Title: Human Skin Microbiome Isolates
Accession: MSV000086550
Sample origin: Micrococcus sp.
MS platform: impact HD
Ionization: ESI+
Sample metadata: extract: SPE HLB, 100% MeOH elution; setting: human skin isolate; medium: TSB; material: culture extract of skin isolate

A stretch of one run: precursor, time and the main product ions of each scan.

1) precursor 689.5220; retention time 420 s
strong (>30%): 109.0015 109.0730 127.0141 145.0258 211.1877 355.2396 369.2550 686.4389
medium (5-30%): 81.0379 84.9982 95.0566 97.0724 111.0889 123.0913 137.1080 151.1265 194.9846 207.1921 212.1920 225.2061 285.2291 299.2466 356.2434 370.2594 373.2527 387.2658 388.2711 687.4470

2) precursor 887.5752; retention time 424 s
strong (>30%): 887.5744
weak (<5%): 369.2559 885.5754

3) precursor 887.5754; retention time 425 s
strong (>30%): 887.5751

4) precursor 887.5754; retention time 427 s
strong (>30%): 887.5746

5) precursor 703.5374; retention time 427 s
strong (>30%): 145.0260 194.9843 369.2561 387.2668
medium (5-30%): 81.0381 84.9977 85.0701 95.0559 96.9998 97.0717 109.0007 109.0736 111.0893 123.0908 125.1069 127.0131 137.1081 151.1261 207.1938 225.2055 226.2080 243.2159 299.2456 300.2512 370.2587 388.2710 509.4553
weak (<5%): 146.0300

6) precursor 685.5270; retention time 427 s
strong (>30%): 299.2465 369.2565
medium (5-30%): 81.0011 95.0565 97.0727 109.0006 109.0743 111.0901 123.0907 127.0127 137.1093 151.1266 183.0451 201.0574 207.1915 225.2039 243.2160 297.2321 300.2506 301.2538 327.2423 370.2605 407.2711 509.4507 510.4568 511.4584 685.5234
weak (<5%): 85.0687

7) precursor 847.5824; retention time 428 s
strong (>30%): 299.2465 369.2554
medium (5-30%): 95.0554 109.0014 109.0727 111.0884 125.1059 127.0128 145.0267 183.0450 201.0568 207.1937 225.2077 297.2300 300.2505 327.2422 370.2585 387.2691 407.2726 523.4691
weak (<5%): 103.0104 123.0901 137.1078 151.1248 171.0423 298.2313 425.2816 443.2969

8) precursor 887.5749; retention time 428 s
strong (>30%): 887.5747

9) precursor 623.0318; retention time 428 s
strong (>30%): 477.9856 540.0039 623.0313
medium (5-30%): 331.9433 351.9518 393.9644 413.9708 415.9665 455.9827 457.9783 475.9887 541.0074 558.0153
weak (<5%): 289.9304 291.9258

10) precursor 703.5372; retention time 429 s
strong (>30%): 145.0257 194.9843 299.2471 369.2564 387.2658
medium (5-30%): 81.0382 84.9978 85.0699 95.0562 96.9983 97.0717 109.0010 109.0734 111.0894 123.0906 125.1064 127.0135 137.1081 151.1256 207.1930 225.2054 226.2093 243.2174 300.2492 370.2592 388.2708 509.4521 510.4558

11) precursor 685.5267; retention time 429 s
strong (>30%): 299.2471 369.2552 510.4537
medium (5-30%): 71.0521 81.0014 81.0391 85.0706 95.0556 97.0724 108.9996 109.0737 111.0896 123.0900 127.0127 137.1069 151.1259 183.0470 194.9835 207.1938 211.1904 225.2044 297.2296 300.2485 327.2439 341.2557 370.2581 387.2657 511.4559

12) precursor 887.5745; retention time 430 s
strong (>30%): 887.5745
